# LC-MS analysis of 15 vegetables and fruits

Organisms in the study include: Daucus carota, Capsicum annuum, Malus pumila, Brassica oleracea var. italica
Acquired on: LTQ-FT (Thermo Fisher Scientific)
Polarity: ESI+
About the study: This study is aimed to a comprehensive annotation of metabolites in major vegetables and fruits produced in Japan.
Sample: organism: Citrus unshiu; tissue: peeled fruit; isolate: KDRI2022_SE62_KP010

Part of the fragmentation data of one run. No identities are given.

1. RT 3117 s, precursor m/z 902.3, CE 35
707.2   9%
739.7   75%
793.2   36%
816.2   46%
827.6   57%
853.2   75%
883.7   100%

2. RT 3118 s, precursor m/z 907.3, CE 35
316.9   16%
425.1   12%
442.4   28%
464.5   63%
465.2   18%
473.2   38%
530.3   38%
531.1   31%
550.4   23%
596.6   70%
601.3   45%
624.2   17%
647.4   37%
649.1   71%
695.0   37%
709.5   51%
726.0   63%
742.6   33%
761.0   28%
775.4   62%
776.9   23%
846.4   43%
863.2   100%

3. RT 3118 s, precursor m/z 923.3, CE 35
341.0   9%
347.5   31%
395.5   13%
423.1   10%
437.1   91%
481.2   40%
598.0   9%
599.3   20%
630.9   44%
633.3   16%
640.9   100%
649.1   23%
650.2   71%
678.9   17%
681.3   24%
696.2   18%
720.5   13%
729.1   20%
769.2   27%
793.0   12%
834.9   31%
850.4   49%
855.9   65%
878.5   24%
879.3   37%
904.7   53%
905.3   25%
923.5   15%

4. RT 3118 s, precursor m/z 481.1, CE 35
437.1   100%

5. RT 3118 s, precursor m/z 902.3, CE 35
355.3   100%
378.4   8%
402.8   16%
496.2   21%
498.3   6%
595.3   21%
603.1   7%
604.4   23%
619.2   17%
707.4   17%
722.5   25%
756.0   71%
771.4   30%
798.6   12%
827.2   21%
833.4   13%
859.5   28%
881.2   36%
885.2   53%

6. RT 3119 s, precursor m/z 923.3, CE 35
286.9   16%
347.4   16%
356.1   25%
399.3   10%
436.9   29%
481.3   40%
487.0   14%
497.2   11%
553.8   44%
577.0   9%
609.6   13%
631.1   94%
641.0   100%
675.1   25%
684.9   10%
688.3   22%
746.0   15%
756.0   10%
778.5   16%
822.3   29%
833.4   18%
835.0   13%
837.2   9%
850.3   14%
879.2   41%
895.8   23%
904.3   26%
905.4   21%

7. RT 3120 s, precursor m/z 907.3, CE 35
303.4   100%
319.2   29%
347.4   27%
390.1   31%
428.7   23%
465.1   81%
495.2   64%
625.9   32%
647.2   65%
651.7   17%
658.8   58%
701.9   19%
727.4   19%
760.8   27%
834.9   32%
862.9   17%
888.0   49%
889.5   28%

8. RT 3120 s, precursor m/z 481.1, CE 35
286.9   2%
395.2   2%
437.2   100%
463.3   3%

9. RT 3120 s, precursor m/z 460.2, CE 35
135.1   2%
154.0   4%
155.0   4%
163.0   13%
164.1   14%
195.0   95%
196.0   100%
212.0   3%
218.2   3%
219.1   3%
220.1   4%
230.4   2%
231.1   3%
238.0   3%
248.1   3%
249.0   3%
261.1   2%
262.1   5%
266.0   7%
267.2   9%
285.4   3%
286.3   8%
303.1   4%
304.2   27%
390.2   8%
407.9   19%
426.1   4%
443.4   5%

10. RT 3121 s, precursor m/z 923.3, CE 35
329.3   22%
438.3   27%
481.0   19%
482.1   37%
545.1   25%
553.3   14%
566.8   35%
599.3   17%
631.3   100%
632.4   25%
649.0   59%
652.4   32%
654.7   11%
706.3   12%
720.2   26%
778.5   15%
779.3   11%
792.2   15%
814.1   12%
835.6   82%
836.2   20%
850.8   13%
862.3   49%
879.5   31%
890.4   11%
899.1   12%
905.5   37%
907.7   11%

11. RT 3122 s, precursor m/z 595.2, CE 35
281.0   4%
287.1   46%
329.1   10%
353.2   6%
397.1   21%
413.1   2%
415.0   34%
431.1   23%
433.1   100%
448.5   2%
449.1   29%
457.1   3%
473.1   9%
475.0   4%
523.1   3%
541.1   10%
559.1   15%
577.0   11%

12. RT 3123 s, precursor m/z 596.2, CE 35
287.2   37%
288.2   48%
329.2   10%
353.1   7%
354.4   7%
397.1   12%
398.2   20%
414.1   6%
415.0   19%
416.2   65%
431.5   13%
432.1   22%
433.1   38%
434.1   100%
440.5   5%
444.3   5%
448.9   7%
450.0   58%
465.4   6%
474.3   18%
482.1   6%
510.2   4%
542.3   9%
552.2   42%
560.2   39%
577.4   5%
578.1   18%
579.4   8%

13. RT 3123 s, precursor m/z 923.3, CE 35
423.4   13%
427.2   20%
443.2   14%
454.9   43%
460.6   13%
481.9   16%
495.2   17%
498.0   38%
616.3   27%
624.2   38%
631.4   28%
640.9   10%
642.4   18%
651.2   17%
657.2   10%
666.1   19%
699.7   16%
731.4   18%
746.9   14%
792.7   24%
794.4   40%
809.4   10%
835.3   19%
875.8   17%
879.2   100%
880.1   10%
887.9   13%
905.5   38%

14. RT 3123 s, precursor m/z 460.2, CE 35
135.0   9%
138.8   3%
154.1   6%
163.1   16%
164.1   4%
195.2   100%
196.0   75%
205.2   5%
205.9   4%
220.1   4%
221.2   6%
230.0   5%
232.2   4%
248.1   12%
249.0   12%
262.4   5%
265.9   5%
267.0   3%
276.1   4%
286.1   5%
304.0   26%
341.1   3%
389.6   10%
390.3   9%
408.2   10%
430.5   3%
443.5   8%
444.6   6%

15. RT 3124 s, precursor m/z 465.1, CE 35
217.1   3%
271.1   2%
379.2   4%
380.3   5%
404.3   2%
421.2   49%
422.2   100%

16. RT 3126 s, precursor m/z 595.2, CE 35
195.0   2%
281.0   4%
287.1   46%
329.2   8%
353.2   7%
397.1   19%
413.1   3%
415.1   28%
431.1   27%
433.1   100%
449.1   31%
457.1   3%
473.1   9%
475.2   3%
523.0   2%
541.2   10%
551.2   3%
559.1   16%
577.0   10%

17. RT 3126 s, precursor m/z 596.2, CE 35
263.1   6%
281.3   8%
287.1   25%
288.1   10%
329.1   8%
330.3   9%
403.2   8%
414.4   11%
415.4   10%
416.2   10%
425.1   7%
426.2   6%
430.9   14%
432.1   32%
433.9   100%
434.6   7%
448.8   17%
449.9   65%
474.0   15%
476.0   13%
538.5   7%
542.3   6%
552.3   63%
560.1   28%
562.0   10%
578.1   14%
581.4   8%
587.3   19%

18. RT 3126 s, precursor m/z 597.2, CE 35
287.2   24%
288.2   9%
329.0   11%
354.1   8%
399.3   22%
415.0   14%
416.1   14%
417.1   43%
431.1   11%
432.3   23%
433.1   36%
434.0   26%
435.1   100%
444.0   14%
449.9   9%
451.0   46%
475.0   14%
476.2   11%
477.2   13%
516.6   12%
523.2   15%
525.2   9%
553.2   65%
561.1   9%
565.5   9%
579.0   43%
585.6   9%
587.7   12%

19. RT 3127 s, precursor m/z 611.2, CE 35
449.2   100%
593.3   3%

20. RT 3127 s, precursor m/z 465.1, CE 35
217.0   4%
227.1   2%
271.1   3%
379.2   7%
380.3   7%
403.2   2%
404.3   2%
421.2   95%
422.2   100%

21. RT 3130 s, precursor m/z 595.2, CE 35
195.0   5%
281.1   5%
287.2   50%
329.1   9%
353.2   7%
395.2   3%
397.1   20%
413.1   2%
415.1   35%
431.1   29%
433.1   100%
449.0   36%
457.1   3%
473.1   9%
475.1   3%
541.2   8%
551.2   3%
559.0   15%
576.9   13%

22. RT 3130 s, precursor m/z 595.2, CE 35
195.8   8%
287.1   24%
288.1   53%
329.2   6%
330.1   11%
339.0   6%
345.1   7%
354.3   15%
398.1   31%
414.1   14%
416.2   35%
431.1   8%
432.1   23%
433.4   45%
434.3   100%
449.1   16%
450.1   52%
474.1   7%
476.2   13%
492.2   9%
524.0   9%
534.4   7%
542.3   13%
552.4   14%
560.2   38%
578.0   53%
579.2   6%
587.4   21%

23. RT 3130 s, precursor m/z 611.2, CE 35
449.2   100%
593.4   2%

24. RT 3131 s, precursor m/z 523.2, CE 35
185.1   5%
217.0   2%
267.1   6%
311.1   4%
329.1   48%
379.1   27%
421.2   8%
430.6   3%
431.3   2%
461.3   100%
462.4   5%
463.2   49%
464.3   2%
479.4   6%
491.3   3%
492.3   12%
493.3   9%
505.4   14%

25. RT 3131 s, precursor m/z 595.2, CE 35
287.1   20%
288.2   28%
289.2   43%
329.1   10%
335.2   10%
352.2   10%
353.2   12%
399.2   19%
416.4   11%
417.3   38%
432.3   19%
433.0   24%
434.1   62%
435.1   100%
449.1   9%
450.0   44%
451.1   15%
490.8   10%
509.6   8%
532.8   8%
543.2   17%
553.4   58%
561.0   16%
563.3   11%
566.2   10%
576.8   8%
578.4   23%
579.4   47%

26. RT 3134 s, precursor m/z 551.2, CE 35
389.2   100%

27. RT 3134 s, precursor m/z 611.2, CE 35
449.2   100%

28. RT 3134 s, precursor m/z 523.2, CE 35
185.0   4%
217.1   2%
267.2   5%
311.2   3%
329.2   47%
379.2   21%
421.2   8%
431.3   2%
461.2   100%
463.2   58%
464.2   3%
479.3   12%
491.2   2%
492.3   12%
493.2   10%
505.2   14%

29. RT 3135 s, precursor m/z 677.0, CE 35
255.9   12%
265.1   8%
271.2   11%
409.8   15%
412.3   11%
413.3   13%
476.1   9%
481.2   10%
497.0   23%
513.2   23%
515.5   15%
516.2   9%
529.4   8%
533.3   12%
540.5   14%
547.2   13%
551.8   19%
579.1   22%
591.6   9%
615.5   9%
623.2   9%
630.6   17%
632.4   12%
633.4   20%
634.5   14%
658.1   100%
658.8   28%
660.5   8%

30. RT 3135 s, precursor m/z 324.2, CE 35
212.1   3%
268.1   100%
306.1   3%

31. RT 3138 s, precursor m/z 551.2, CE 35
389.2   100%

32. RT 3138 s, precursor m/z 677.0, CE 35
263.9   11%
281.3   12%
308.6   10%
309.4   18%
338.9   11%
355.1   19%
374.2   9%
390.9   11%
471.1   11%
476.4   9%
485.1   9%
496.9   9%
513.7   27%
515.6   29%
573.4   10%
575.3   12%
614.4   15%
617.0   12%
619.5   9%
631.1   35%
632.5   18%
633.5   17%
638.9   12%
640.1   9%
641.4   21%
645.2   14%
658.2   100%
659.3   95%

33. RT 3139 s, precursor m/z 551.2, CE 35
389.2   100%
390.2   36%

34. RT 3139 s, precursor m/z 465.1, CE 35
217.1   3%
271.0   2%
379.2   7%
403.1   3%
421.2   100%

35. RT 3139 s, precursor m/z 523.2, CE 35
185.0   6%
217.1   3%
267.0   6%
275.2   3%
311.1   2%
329.1   47%
379.1   24%
421.2   8%
431.2   3%
461.2   100%
463.1   52%
464.3   3%
479.4   29%
491.6   3%
492.3   9%
493.3   6%
505.3   15%

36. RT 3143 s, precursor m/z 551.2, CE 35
389.2   100%

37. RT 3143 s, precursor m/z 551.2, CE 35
389.2   100%
390.2   54%

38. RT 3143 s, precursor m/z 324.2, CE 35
212.0   3%
268.1   100%
306.1   2%

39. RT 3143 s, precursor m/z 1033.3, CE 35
328.3   2%
331.3   2%
361.2   4%
389.2   14%
404.2   4%
419.3   100%

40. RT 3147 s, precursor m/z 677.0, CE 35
274.0   12%
395.4   12%
410.3   12%
430.8   11%
447.6   19%
449.1   25%
471.4   13%
483.1   18%
493.3   12%
497.2   19%
510.9   16%
515.4   16%
529.6   9%
547.3   13%
555.8   12%
567.4   27%
571.7   13%
595.6   23%
596.6   13%
598.3   32%
629.4   24%
631.2   14%
640.4   11%
641.3   13%
657.7   16%
658.4   100%
659.3   40%
659.9   17%

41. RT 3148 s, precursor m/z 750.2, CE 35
243.3   100%
297.6   33%
306.6   30%
415.6   48%
435.4   29%
443.2   69%
445.4   39%
543.5   44%
561.3   37%
566.7   34%
580.7   45%
587.5   76%
605.6   33%
625.8   77%
640.0   68%
660.2   81%
668.4   40%
679.1   37%
683.0   97%
689.7   57%
693.5   60%
694.7   85%
704.3   32%
706.3   57%
713.7   32%
729.8   77%
731.6   70%
732.5   39%

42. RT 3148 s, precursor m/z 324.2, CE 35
212.2   3%
268.1   100%
306.0   3%

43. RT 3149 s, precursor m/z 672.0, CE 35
209.1   23%
218.1   20%
253.1   16%
319.3   12%
330.9   18%
363.1   23%
381.2   13%
405.9   35%
419.3   25%
423.5   39%
437.2   15%
473.6   12%
476.0   13%
477.3   16%
485.4   15%
491.1   69%
492.2   30%
509.3   17%
518.2   13%
559.6   17%
574.4   32%
613.0   19%
627.8   78%
635.2   42%
636.0   29%
640.3   35%
653.4   100%
654.3   23%

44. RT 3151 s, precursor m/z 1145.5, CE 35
837.4   100%
965.5   2%
981.5   3%
999.3   52%

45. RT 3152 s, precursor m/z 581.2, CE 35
419.2   100%
562.6   2%
563.4   3%

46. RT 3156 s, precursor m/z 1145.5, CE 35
837.4   100%
981.5   4%
999.3   54%

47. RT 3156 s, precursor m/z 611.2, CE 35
288.9   3%
303.2   22%
345.2   6%
411.0   2%
413.3   4%
431.1   6%
447.2   14%
449.1   23%
465.2   22%
489.4   4%
491.2   5%
513.1   3%
521.3   9%
525.4   3%
527.7   2%
549.5   20%
562.5   3%
567.4   70%
575.2   14%
589.1   3%
592.4   6%
593.4   100%
594.4   3%

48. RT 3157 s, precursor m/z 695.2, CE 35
359.2   2%
389.2   100%

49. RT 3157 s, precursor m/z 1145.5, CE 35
837.4   100%
838.5   46%
965.4   3%
981.4   5%
982.5   2%
999.3   62%
1000.4   27%

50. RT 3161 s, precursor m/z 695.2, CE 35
359.2   3%
389.2   100%

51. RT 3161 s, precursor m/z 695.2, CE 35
389.2   100%
390.2   19%
